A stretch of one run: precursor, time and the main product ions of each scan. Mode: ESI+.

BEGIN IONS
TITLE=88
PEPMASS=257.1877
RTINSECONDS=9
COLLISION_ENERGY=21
114.0566 9
173.9948 10
182.2292 9
195.0126 9
253.7958 9
257.1878 100
END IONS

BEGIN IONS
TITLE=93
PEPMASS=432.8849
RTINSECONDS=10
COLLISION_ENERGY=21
52.9257 83
57.0842 77
106.9968 90
210.9498 100
264.9178 86
402.0001 81
432.8853 96
END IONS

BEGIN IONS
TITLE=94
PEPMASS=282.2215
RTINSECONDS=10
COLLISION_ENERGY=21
108.8652 14
136.1739 16
202.0898 32
217.1386 13
233.8940 13
282.2221 100
END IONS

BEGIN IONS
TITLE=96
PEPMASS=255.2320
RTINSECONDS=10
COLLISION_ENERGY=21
51.0220 12
54.8915 11
55.9027 12
93.9181 14
116.9092 13
126.0532 13
194.0097 42
203.0852 100
246.8786 12
255.2319 30
END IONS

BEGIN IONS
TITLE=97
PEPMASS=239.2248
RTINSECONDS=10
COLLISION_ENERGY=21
52.0631 41
54.8942 43
102.1277 100
133.0862 49
139.8711 38
169.0197 36
196.7898 34
END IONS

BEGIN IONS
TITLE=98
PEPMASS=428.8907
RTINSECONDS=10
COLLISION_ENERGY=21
56.9121 37
73.0469 44
96.9427 41
138.1065 46
166.9046 47
262.0020 42
271.0522 43
306.7047 41
341.0177 43
359.0289 100
428.8910 54
END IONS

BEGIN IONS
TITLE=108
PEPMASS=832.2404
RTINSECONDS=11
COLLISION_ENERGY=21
118.1243 5
149.0451 6
221.0845 12
239.0950 10
281.0503 9
285.0094 9
299.0610 26
355.0698 61
359.0299 5
415.0365 10
429.0904 7
451.7979 5
455.8706 5
661.6757 6
832.2401 100
END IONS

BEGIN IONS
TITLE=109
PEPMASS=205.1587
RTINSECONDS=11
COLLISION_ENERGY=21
149.0235 34
160.9137 8
203.0853 56
205.1586 100
END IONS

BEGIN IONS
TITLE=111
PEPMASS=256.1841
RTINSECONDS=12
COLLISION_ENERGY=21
60.0437 2
151.9106 2
174.1060 2
194.0093 13
256.1841 100
END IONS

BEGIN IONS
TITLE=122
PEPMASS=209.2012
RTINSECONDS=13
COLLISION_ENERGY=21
58.8992 2
114.8483 2
127.0867 2
132.8300 2
149.0232 2
153.1572 2
164.9359 2
201.0046 2
209.2012 100
END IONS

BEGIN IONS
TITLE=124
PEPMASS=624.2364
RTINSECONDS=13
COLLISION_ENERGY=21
136.0068 17
203.0856 100
221.0848 37
225.0427 21
239.7795 16
295.1036 16
324.9058 14
403.7031 14
481.5362 13
547.1942 14
624.2347 70
END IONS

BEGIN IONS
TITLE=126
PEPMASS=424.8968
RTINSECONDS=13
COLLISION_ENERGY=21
66.0210 16
92.9976 20
158.9639 100
194.8961 18
288.9219 24
324.3609 18
424.8966 41
END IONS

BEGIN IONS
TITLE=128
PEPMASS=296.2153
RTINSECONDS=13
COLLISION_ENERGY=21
90.9766 17
125.1074 21
207.1854 49
249.0336 6
296.2152 100
END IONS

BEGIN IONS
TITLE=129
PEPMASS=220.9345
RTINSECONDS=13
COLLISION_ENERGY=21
73.0891 51
90.9768 100
118.8413 42
137.9348 49
161.0960 53
165.0549 76
END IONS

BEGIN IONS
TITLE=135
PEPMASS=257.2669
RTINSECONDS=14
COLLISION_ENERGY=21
132.0007 6
142.0881 6
257.2667 100
END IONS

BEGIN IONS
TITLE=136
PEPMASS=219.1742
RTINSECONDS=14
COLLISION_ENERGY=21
61.0604 5
193.1225 6
203.0854 38
217.1773 5
219.1743 100
END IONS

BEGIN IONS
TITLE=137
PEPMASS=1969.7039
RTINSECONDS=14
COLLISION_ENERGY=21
179.5440 81
852.3164 77
1300.4214 100
1348.0868 87
1633.8159 92
1745.7952 99
1829.0270 88
END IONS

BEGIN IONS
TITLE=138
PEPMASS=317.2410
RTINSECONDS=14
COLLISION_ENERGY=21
58.9069 17
102.1278 78
132.8915 15
175.2003 14
192.9454 15
203.0852 100
239.1633 14
240.2552 15
259.0882 14
306.0028 16
END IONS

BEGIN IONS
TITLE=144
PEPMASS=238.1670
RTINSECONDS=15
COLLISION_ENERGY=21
100.1021 6
131.0855 17
132.0891 15
214.0051 6
238.1670 100
END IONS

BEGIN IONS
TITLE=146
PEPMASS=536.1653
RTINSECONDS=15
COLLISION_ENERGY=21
95.9222 21
103.9081 23
141.9365 20
184.9083 19
281.0513 26
299.0624 36
310.1586 22
325.3113 20
336.0500 24
353.0039 22
415.0378 27
519.1371 22
530.8179 24
536.1624 100
END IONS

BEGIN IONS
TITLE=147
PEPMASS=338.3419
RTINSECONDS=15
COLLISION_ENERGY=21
79.0275 11
161.9133 11
177.8937 12
272.9339 10
281.2463 11
331.8066 11
338.3420 100
END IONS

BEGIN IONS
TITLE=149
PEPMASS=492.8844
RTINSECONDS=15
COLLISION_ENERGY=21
77.9879 9
102.1276 100
130.0839 7
141.1265 7
156.0072 8
158.9642 11
160.0947 7
179.1110 7
216.8348 8
295.8660 7
330.2140 10
361.9590 8
431.7190 8
END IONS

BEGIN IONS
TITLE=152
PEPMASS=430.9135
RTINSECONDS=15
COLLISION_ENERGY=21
77.0619 27
92.0203 28
98.9843 43
158.9640 100
208.9530 32
376.1863 30
END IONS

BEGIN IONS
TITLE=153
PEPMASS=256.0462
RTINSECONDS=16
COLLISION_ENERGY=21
60.9320 7
75.9498 8
77.8864 7
128.1306 7
154.8112 8
194.0093 71
256.0461 100
END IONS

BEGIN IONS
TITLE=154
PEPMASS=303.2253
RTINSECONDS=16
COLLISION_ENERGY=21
88.1121 24
102.1277 100
167.1960 19
177.8117 25
END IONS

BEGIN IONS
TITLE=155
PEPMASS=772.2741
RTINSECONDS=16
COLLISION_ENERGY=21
128.9576 16
202.0666 19
203.0853 100
263.9896 15
684.6585 18
772.2697 26
END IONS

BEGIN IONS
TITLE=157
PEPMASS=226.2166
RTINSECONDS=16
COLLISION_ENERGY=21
50.0553 11
62.0360 10
64.0134 9
85.0784 11
90.9766 14
146.1147 11
147.1176 10
148.8668 11
154.1591 28
158.9639 11
203.0851 71
226.2165 100
END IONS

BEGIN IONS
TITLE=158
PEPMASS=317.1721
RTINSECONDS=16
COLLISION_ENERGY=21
57.0468 28
75.8844 25
77.9600 26
102.1278 100
148.1838 25
317.1727 58
END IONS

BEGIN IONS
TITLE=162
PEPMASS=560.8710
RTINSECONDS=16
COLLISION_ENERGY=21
72.3599 36
73.2508 38
84.0302 40
91.7015 36
109.2416 36
152.4259 35
158.9641 100
174.5464 34
184.6819 35
END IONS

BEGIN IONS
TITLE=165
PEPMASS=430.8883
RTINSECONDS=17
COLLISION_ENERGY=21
98.9841 66
118.9111 37
158.9642 100
169.1736 44
254.7845 40
271.2156 34
300.9946 39
302.3758 48
377.2140 37
430.8861 44
END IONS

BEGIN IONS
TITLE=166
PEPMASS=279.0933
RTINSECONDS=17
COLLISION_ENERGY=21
57.0700 11
77.1053 7
149.0232 100
167.0339 30
234.1452 8
251.0705 10
254.9045 9
279.0926 64
END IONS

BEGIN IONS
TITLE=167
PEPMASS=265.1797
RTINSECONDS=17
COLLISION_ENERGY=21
105.0142 41
119.1535 39
128.9366 39
265.1796 100
END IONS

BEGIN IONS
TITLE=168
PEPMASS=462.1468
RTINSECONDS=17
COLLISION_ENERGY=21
77.9528 91
91.9274 98
111.1324 95
169.8729 84
398.4671 100
END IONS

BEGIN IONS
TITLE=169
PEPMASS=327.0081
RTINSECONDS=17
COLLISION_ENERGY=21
66.0199 95
86.0606 100
128.1532 83
250.0420 100
END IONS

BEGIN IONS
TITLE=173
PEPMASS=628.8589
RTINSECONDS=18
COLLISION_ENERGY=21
191.1038 72
332.3738 100
400.6974 87
491.5685 80
541.1796 92
562.1161 77
END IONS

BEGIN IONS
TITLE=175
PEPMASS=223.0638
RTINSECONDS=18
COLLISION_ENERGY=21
114.0507 19
149.0229 23
203.0857 77
223.0635 100
END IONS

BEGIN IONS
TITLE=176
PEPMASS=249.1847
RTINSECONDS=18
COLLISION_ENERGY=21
51.7554 15
71.5453 16
75.2393 15
77.1504 17
82.2467 15
138.5780 15
166.6249 18
203.0855 82
249.1848 100
END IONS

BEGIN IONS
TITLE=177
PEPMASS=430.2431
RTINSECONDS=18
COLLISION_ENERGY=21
59.9945 17
141.8948 15
158.9642 46
165.1727 14
203.0854 100
309.8094 17
318.0927 15
430.2434 21
END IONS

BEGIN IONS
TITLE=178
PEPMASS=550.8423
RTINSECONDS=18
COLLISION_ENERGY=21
72.2067 92
94.6416 97
114.3494 98
124.5471 99
137.6106 80
368.3063 100
463.4273 97
END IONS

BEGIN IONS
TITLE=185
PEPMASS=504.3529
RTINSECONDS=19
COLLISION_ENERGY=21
63.9702 18
81.9216 17
101.9842 19
134.8660 19
145.1164 18
153.0491 19
202.0776 100
203.0853 24
439.1414 20
END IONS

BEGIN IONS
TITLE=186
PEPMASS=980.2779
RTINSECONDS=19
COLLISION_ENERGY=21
104.0173 23
137.8200 18
154.0470 26
202.0777 100
277.9068 21
292.2240 16
320.6687 16
583.6999 19
625.1711 23
678.4131 20
906.4876 19
980.2729 30
END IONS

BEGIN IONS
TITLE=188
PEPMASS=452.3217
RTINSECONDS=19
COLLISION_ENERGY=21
50.1708 15
50.1853 16
50.4249 16
59.5372 16
68.6776 19
70.1354 16
72.9274 17
84.8194 17
93.7357 17
103.4024 15
107.3379 18
114.4234 17
133.6230 17
143.6375 16
202.0775 100
216.4252 17
END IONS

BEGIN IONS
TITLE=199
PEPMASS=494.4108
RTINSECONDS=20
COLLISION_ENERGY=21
63.0451 15
202.0780 100
408.9151 14
416.2762 16
END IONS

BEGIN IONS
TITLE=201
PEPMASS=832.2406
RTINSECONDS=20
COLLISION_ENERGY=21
149.0133 4
149.0449 4
167.0555 5
202.0780 18
221.0846 8
239.0953 10
277.8517 4
281.0497 4
299.0624 16
355.0703 40
359.0299 8
360.2293 4
415.0359 10
464.4696 4
503.1053 4
639.3267 5
832.2396 100
END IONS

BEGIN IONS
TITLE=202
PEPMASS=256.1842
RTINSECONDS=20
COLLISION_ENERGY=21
53.9567 1
73.9804 2
82.0700 2
96.9232 2
112.0924 1
194.0093 12
202.0780 10
203.0855 3
256.1842 100
END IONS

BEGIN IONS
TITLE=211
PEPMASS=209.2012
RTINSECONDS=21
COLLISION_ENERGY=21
62.9768 2
65.0701 2
149.0233 3
167.8819 2
209.2011 100
END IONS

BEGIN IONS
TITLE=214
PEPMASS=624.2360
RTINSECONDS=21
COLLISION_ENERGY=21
96.9394 9
203.0854 100
221.0850 9
225.0431 11
239.0944 12
267.8338 7
273.2086 8
295.1039 16
351.0961 10
402.9068 9
624.2370 26
END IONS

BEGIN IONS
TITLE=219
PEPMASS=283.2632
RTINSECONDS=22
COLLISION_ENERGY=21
217.0046 44
241.2464 34
283.2638 100
END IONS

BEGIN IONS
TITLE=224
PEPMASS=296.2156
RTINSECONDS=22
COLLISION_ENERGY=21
63.0495 5
64.9815 6
80.8824 5
90.9767 18
91.8641 5
121.0790 5
125.1073 23
207.1854 33
216.1544 5
296.2153 100
END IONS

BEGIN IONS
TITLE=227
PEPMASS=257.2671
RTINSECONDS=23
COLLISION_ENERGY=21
64.9046 6
77.0887 6
95.8591 6
141.8424 8
195.0130 9
222.1132 6
257.2668 100
END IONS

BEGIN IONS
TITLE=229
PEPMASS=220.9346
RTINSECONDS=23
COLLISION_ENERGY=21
90.9768 100
123.1067 74
161.0965 72
162.1197 79
165.0546 78
END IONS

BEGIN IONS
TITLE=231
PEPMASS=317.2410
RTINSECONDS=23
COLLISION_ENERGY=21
63.8932 32
77.1116 37
102.1277 100
END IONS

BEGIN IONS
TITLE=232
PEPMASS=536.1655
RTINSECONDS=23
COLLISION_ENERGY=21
122.1385 31
141.9039 31
143.0826 33
149.8973 36
172.0010 32
281.0512 36
299.0615 59
302.3223 35
350.8563 30
423.3859 34
477.7186 34
536.1636 100
END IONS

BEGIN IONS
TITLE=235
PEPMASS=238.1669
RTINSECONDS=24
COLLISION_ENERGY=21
72.9540 6
131.0856 26
132.0889 28
202.2063 7
203.0855 72
238.1675 100
END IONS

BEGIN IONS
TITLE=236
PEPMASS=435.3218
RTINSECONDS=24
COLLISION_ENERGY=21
52.9597 98
69.0776 89
98.9841 91
138.1070 83
199.7696 92
227.8835 89
273.7817 100
284.0817 82
288.7670 91
335.7622 94
356.7663 100
367.6686 92
414.2883 89
416.9342 92
END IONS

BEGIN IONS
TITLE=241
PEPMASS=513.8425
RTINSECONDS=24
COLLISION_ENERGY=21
184.0782 92
339.1393 95
413.0175 100
460.6579 92
460.7725 98
END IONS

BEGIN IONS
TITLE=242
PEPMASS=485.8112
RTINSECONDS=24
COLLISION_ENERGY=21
76.9519 90
100.0028 85
135.0544 100
169.1166 81
219.1896 77
313.3288 99
END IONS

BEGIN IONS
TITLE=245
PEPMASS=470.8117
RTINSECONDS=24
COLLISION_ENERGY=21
65.6266 53
81.5803 53
116.6823 53
148.7824 57
202.0898 100
242.9624 58
258.6003 62
275.1314 66
287.5606 55
END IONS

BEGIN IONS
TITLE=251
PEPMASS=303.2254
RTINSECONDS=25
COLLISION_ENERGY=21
69.0129 23
81.0328 23
102.1279 100
286.0035 22
END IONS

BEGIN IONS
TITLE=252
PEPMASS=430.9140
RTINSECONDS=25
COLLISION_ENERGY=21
64.9775 13
81.9961 14
86.0981 14
98.9842 15
108.8860 14
112.8687 14
158.9640 56
203.0857 100
424.7463 15
END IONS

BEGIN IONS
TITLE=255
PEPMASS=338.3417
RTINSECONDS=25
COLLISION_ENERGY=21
85.9156 10
219.7831 11
235.9844 13
338.3411 100
END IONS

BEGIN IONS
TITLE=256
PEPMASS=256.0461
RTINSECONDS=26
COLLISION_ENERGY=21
106.9360 8
125.1070 11
194.0095 85
256.0455 100
END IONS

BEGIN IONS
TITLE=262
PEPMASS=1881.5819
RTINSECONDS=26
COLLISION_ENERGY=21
157.1904 75
195.7828 81
213.8229 73
297.9720 80
443.4845 77
482.2152 75
602.2997 80
916.7666 79
1252.0432 79
1343.5283 78
1369.4581 86
1609.1689 87
1750.1119 100
END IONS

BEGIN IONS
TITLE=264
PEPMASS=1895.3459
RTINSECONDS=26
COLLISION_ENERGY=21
601.9891 88
642.7958 100
1189.9053 96
1567.5907 98
END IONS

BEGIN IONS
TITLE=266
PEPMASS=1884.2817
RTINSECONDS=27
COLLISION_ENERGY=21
548.4500 80
590.9171 78
1116.7286 72
1228.6226 69
1778.6436 100
END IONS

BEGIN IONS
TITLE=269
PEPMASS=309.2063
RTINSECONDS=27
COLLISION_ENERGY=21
147.0209 14
203.0852 100
228.8797 13
309.2053 51
END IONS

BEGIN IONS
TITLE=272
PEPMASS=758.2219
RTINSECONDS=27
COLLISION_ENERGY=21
119.9451 2
149.0448 12
221.0848 8
225.0436 4
239.0950 6
281.0518 14
295.1032 3
299.0618 33
313.7230 3
341.0187 9
344.9768 3
355.0703 14
359.0284 18
373.0427 3
415.0366 14
429.0896 14
503.1072 14
758.2216 100
END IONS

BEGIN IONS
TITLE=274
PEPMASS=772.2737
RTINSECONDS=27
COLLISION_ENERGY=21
161.8990 59
162.0323 57
239.0963 60
243.2819 59
298.0618 60
433.8332 63
655.5401 66
772.2737 100
END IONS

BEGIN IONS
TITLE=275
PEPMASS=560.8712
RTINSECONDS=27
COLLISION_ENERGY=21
61.0470 15
202.7872 13
203.0856 100
311.2633 13
508.2756 15
541.5607 14
541.9029 16
END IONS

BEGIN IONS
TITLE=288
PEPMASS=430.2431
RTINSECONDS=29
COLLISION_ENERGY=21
51.9209 42
74.0699 41
91.0356 40
98.9841 47
158.9646 84
177.9044 39
185.1391 37
273.1287 41
360.0283 97
430.2450 100
END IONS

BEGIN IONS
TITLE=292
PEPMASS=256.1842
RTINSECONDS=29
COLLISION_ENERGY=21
149.1090 2
187.9459 1
194.0093 14
221.8752 2
222.2678 2
256.1842 100
END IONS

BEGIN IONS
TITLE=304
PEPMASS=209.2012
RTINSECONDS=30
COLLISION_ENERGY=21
48.0723 2
48.9047 2
71.9801 2
209.2013 100
END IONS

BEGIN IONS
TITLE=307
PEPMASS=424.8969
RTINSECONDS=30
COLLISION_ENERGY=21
65.0147 32
80.8967 27
133.0069 29
158.9642 100
168.0641 27
186.2084 28
190.9251 29
218.0348 26
288.9224 49
299.2238 34
309.1113 27
424.8979 37
END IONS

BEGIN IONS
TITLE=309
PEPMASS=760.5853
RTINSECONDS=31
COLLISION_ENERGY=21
149.0448 60
184.0734 41
221.0842 45
281.0517 65
282.0507 37
299.0624 100
300.0620 74
301.0586 48
341.0177 32
355.0707 50
356.0718 38
359.0273 48
361.0293 38
417.0370 39
429.0881 37
431.0877 79
504.1096 40
505.1077 36
END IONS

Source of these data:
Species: Homo sapiens; human cytomegalovirus
Instrument: Thermo Orbitrap Exploris 240
Study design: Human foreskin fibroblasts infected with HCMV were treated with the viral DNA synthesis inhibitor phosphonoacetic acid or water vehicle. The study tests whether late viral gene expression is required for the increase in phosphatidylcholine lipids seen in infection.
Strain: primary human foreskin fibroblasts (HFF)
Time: 72 hours post infection
Treatment: HCMV infection with vehicle (water)
Material: cultured primary fibroblast cells
Method: positive mode, reversed phase C18
Data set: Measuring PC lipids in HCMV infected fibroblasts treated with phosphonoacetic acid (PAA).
